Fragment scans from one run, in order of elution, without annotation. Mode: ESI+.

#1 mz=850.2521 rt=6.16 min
266.9986:6 281.0503:12 341.0173:13 355.0696:47 371.1009:32
429.0880:17 445.1176:22 503.1058:6 815.2113:19 850.2499:100

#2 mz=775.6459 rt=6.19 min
184.0729:22 195.0032:3 581.5339:2 717.5901:100 775.6458:11

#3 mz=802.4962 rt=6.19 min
223.9749:4 445.1984:20 474.2501:7 532.2322:20 579.5352:2
715.4600:62 767.2487:6 772.5023:8 773.0406:2 802.4932:100

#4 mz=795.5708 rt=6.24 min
184.9665:2 198.9752:1 202.9755:1 244.0414:1 262.0503:38
579.5326:20 700.2767:1 778.5542:3 795.5633:100

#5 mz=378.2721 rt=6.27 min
100.1145:6 118.9223:5 162.9465:22 222.0212:5 256.9646:20
257.9680:18 264.2685:14 279.0938:42 369.2683:32 378.2723:100

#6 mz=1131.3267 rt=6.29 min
556.5062:4 680.5006:11 681.5035:2 717.5895:2 718.5962:3
739.5722:63 740.5763:18 741.5814:6 806.4828:4 1131.3250:100

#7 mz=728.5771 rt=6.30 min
184.0739:32 534.5274:8 556.5051:20 680.4931:39 681.5065:7
699.0306:4 699.5429:4 717.5939:100 718.6014:28 728.5776:71

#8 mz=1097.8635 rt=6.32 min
556.5070:5 557.4792:1 680.4996:16 681.5185:1 739.5715:100
740.5783:13 755.5461:1 1097.8602:41

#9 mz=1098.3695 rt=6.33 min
556.5074:8 557.5143:3 680.4961:16 681.4926:6 681.5284:2
739.5737:100 740.5770:47 741.5842:2 1002.4641:1 1098.3663:68

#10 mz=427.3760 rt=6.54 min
88.1121:25 101.1113:19 139.1162:28 185.1115:100 297.2408:25
315.1771:8 323.0105:9

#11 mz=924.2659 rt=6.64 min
266.9997:3 281.0512:6 341.0181:8 355.0710:23 371.1025:21
429.0888:19 445.1204:13 503.1056:3 889.2330:13 924.2704:100

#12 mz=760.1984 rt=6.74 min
223.0636:6 266.9983:7 281.0509:10 297.0832:3 341.0186:7
355.0708:46 371.1021:49 429.0877:13 445.1203:9 760.1994:100

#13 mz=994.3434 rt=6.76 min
88.1132:17 670.9965:5 809.0788:5 821.0904:9 909.4750:4
934.3710:6 934.4244:7 959.2575:5 976.7270:5 994.3489:100

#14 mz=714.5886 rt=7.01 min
313.2734:12 324.3272:9 427.3069:7 441.3226:39 469.3515:7
551.5039:100 565.5204:8 574.5104:9 654.4777:89 714.5836:89

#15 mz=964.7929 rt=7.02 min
413.2662:19 574.5173:100 964.7950:47

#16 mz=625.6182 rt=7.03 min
74.0984:18 88.1144:4 264.2679:24 282.2792:3 516.5236:6
534.5246:100 538.5324:8 552.5326:26 608.3973:5 625.6265:92

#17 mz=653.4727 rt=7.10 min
102.1288:34 264.2686:24 265.2717:25 266.2748:10 534.5226:23
535.5258:42 536.5297:100 553.5394:15 554.5417:36 653.4778:16

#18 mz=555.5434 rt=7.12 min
264.2676:13 265.2721:30 266.2757:23 267.2789:8 283.2821:4
284.2863:3 519.5262:7 535.5258:8 537.5334:100 555.5440:21

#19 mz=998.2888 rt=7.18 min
266.9990:3 281.0511:8 341.0180:9 355.0704:24 371.1020:25
429.0887:19 445.1204:17 503.1080:10 963.2523:16 998.2886:100

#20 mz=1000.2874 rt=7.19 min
355.0708:12 357.0688:7 371.1019:13 372.1026:6 373.1001:7
429.0892:8 431.0880:7 445.1205:7 965.2532:16 1000.2889:100

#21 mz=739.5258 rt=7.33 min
556.5169:19 579.5362:76 580.5317:8 586.2125:7 586.2316:11
599.1923:6 629.2571:6 680.4998:29 715.4612:8 739.5291:100

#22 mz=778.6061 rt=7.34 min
59.0627:2 253.2542:1 473.3395:1 579.5339:54 611.2758:1
718.4781:1 720.5541:30 743.6124:3 778.6051:100

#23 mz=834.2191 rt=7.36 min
223.0639:4 266.9985:3 281.0497:7 341.0179:5 355.0711:26
371.1009:26 429.0891:9 445.1194:10 774.4727:3 834.2195:100

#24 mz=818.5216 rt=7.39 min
327.2911:2 445.2024:7 488.2425:2 506.2529:2 715.4592:17
725.4979:1 758.4999:100 784.5836:2 785.5933:2 818.5245:50

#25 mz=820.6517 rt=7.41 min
184.0734:12 762.6020:100 820.6553:19

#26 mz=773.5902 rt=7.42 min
184.0735:17 492.3417:4 579.5328:3 601.5108:10 725.5072:17
726.5101:5 760.1685:4 762.6025:100 763.6085:15 773.5854:19

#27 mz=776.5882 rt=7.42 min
446.1974:7 579.5409:22 585.5398:10 601.5278:7 709.5451:8
716.4587:15 725.5159:10 768.6119:100 769.6078:16 776.5942:86

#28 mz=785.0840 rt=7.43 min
146.9817:20 455.2552:4 579.5359:24 580.5362:22 601.5139:58
602.5198:61 725.5093:87 726.5129:100 783.1033:4 785.0834:57

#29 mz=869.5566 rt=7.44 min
146.9820:1 579.5358:2 601.5151:6 725.5076:13 784.5829:72
869.5612:100

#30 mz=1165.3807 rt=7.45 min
579.5388:1 601.5187:4 725.5105:10 726.5299:1 784.5830:100
785.5886:16 1165.3796:49

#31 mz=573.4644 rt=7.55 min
59.0635:100 88.1183:5 314.2791:12 538.4514:4 538.4971:50

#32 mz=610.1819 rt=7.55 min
147.0657:2 221.0826:9 266.9984:11 281.0502:11 355.0701:49
371.0993:2 400.9827:6 415.0373:3 489.0603:2 610.1848:100

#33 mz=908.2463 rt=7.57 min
281.0520:8 341.0174:9 355.0718:21 371.1003:19 429.0889:5
445.1195:15 784.5919:10 848.5211:5 848.5680:5 908.2373:100

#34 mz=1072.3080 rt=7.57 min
281.0505:4 341.0186:5 355.0706:17 371.1011:15 429.0884:12
445.1207:12 503.1076:5 519.1381:2 1037.2638:13 1072.3083:100

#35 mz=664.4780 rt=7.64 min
383.1449:6 384.1412:7 439.2036:14 440.2078:23 495.2653:29
496.2689:75 551.3250:23 552.3302:77 607.3860:11 608.3929:100

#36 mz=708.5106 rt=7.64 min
383.1477:5 439.2006:1 439.2132:5 495.2670:21 551.3295:31
593.5663:5 607.3921:36 663.4539:60 673.5712:1 708.5065:100

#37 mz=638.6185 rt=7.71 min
59.0629:3 264.2628:1 283.2626:10 311.2964:10 537.3940:1
562.5534:1 603.5247:1 621.4772:1 638.6109:100

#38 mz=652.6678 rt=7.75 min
88.1148:20 102.1327:6 265.2682:3 535.5110:5 535.5322:13
565.4156:6 565.5768:8 575.1937:6 635.5015:7 652.6742:100

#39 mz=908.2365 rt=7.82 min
266.9992:3 281.0511:6 297.0800:2 341.0173:7 355.0708:20
371.1015:22 429.0887:10 445.1201:15 519.1405:2 908.2365:100

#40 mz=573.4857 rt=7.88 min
59.0631:100 356.2876:6 383.3201:7 384.3185:10 453.1817:7
453.1996:8 513.2247:8 515.2847:5 538.5004:10 556.4267:27

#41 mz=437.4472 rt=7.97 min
88.1134:100 149.0228:59 150.0264:29 167.0349:8 256.9615:11
350.3420:29 377.1953:9 392.2872:59 420.3132:7 437.4461:86

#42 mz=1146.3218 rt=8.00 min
281.0510:4 341.0169:5 355.0696:15 371.1007:14 429.0889:12
445.1201:10 503.1047:5 519.1390:2 1111.2893:14 1146.3258:100

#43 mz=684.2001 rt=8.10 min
147.0664:2 207.0320:3 221.0847:5 266.9991:2 281.0513:3
341.0185:18 355.0708:11 400.9848:2 429.0887:25 684.2012:100

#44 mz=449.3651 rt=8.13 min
59.0630:100 350.3403:2

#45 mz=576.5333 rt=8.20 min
102.1310:5 133.0859:4 233.1923:4 277.2149:12 403.2306:4
447.2497:9 559.3441:3 559.3839:41 559.4581:4 576.5342:100

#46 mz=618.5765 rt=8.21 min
88.0752:22 88.0825:5 88.1139:100 102.1292:3 123.1153:4
228.2716:32 414.2694:9 531.4643:22 577.3340:8 601.4835:16

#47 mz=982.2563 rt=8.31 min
266.9973:2 281.0523:5 297.0796:2 341.0188:5 355.0727:16
371.1041:16 429.0922:7 445.1208:10 519.1394:2 982.2592:100

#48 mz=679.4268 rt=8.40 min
343.0535:3 399.1205:3 455.1819:15 511.2421:72 567.3067:31
581.5397:5 581.5696:2 623.3676:29 662.4737:1 679.4306:100

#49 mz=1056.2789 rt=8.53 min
266.9987:2 281.0515:3 341.0181:5 355.0689:15 371.1012:18
429.0885:8 445.1199:12 503.1082:2 519.1389:2 1056.2758:100

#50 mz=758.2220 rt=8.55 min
147.0651:2 207.0319:2 221.0833:4 281.0508:18 341.0173:9
355.0699:5 415.0370:5 429.0877:9 503.1067:14 758.2212:100

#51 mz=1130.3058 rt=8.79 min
266.9974:1 281.0522:2 341.0178:3 355.0704:11 371.1008:13
429.0888:6 445.1190:10 503.1091:2 519.1398:2 1130.2942:100

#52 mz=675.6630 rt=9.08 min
360.3530:20 640.6295:100 658.6401:2 675.6664:11

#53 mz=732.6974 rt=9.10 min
88.1135:12 337.2413:1 355.0724:1 356.0751:1 371.1043:1
372.1024:1 547.3354:3 645.5958:1 696.5887:1 732.6974:100

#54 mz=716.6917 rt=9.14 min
59.0628:17 88.1153:1 511.3992:1 553.5087:1 609.2628:1
699.5922:1 716.6930:100

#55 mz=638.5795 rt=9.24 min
57.0710:24 71.0878:14 88.1163:15 621.4860:100

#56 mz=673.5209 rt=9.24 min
109.1023:2 283.1537:4 358.3382:18 413.2626:4 638.6193:100
639.6050:5 656.6401:2 673.5236:3

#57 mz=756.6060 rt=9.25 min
337.2417:22 397.2906:3 398.2973:1 416.3080:1 636.5458:1
694.3484:1 696.5829:40 754.1927:1 756.6060:100

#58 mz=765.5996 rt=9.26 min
102.1283:2 107.9663:1 579.5350:2 580.5397:15 664.6328:1
680.6212:100 703.5983:1 763.1779:1 765.5901:99

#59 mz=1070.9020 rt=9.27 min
301.1414:1 413.2675:100 414.2587:1 663.4468:2 679.6208:2
680.6197:100 1070.9020:90

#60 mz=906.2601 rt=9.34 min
221.0840:4 281.0510:5 295.1032:1 341.0180:6 355.0701:14
415.0357:1 429.0889:20 503.1069:2 889.2337:2 906.2600:100

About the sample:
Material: lipid standards
Run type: standard
Data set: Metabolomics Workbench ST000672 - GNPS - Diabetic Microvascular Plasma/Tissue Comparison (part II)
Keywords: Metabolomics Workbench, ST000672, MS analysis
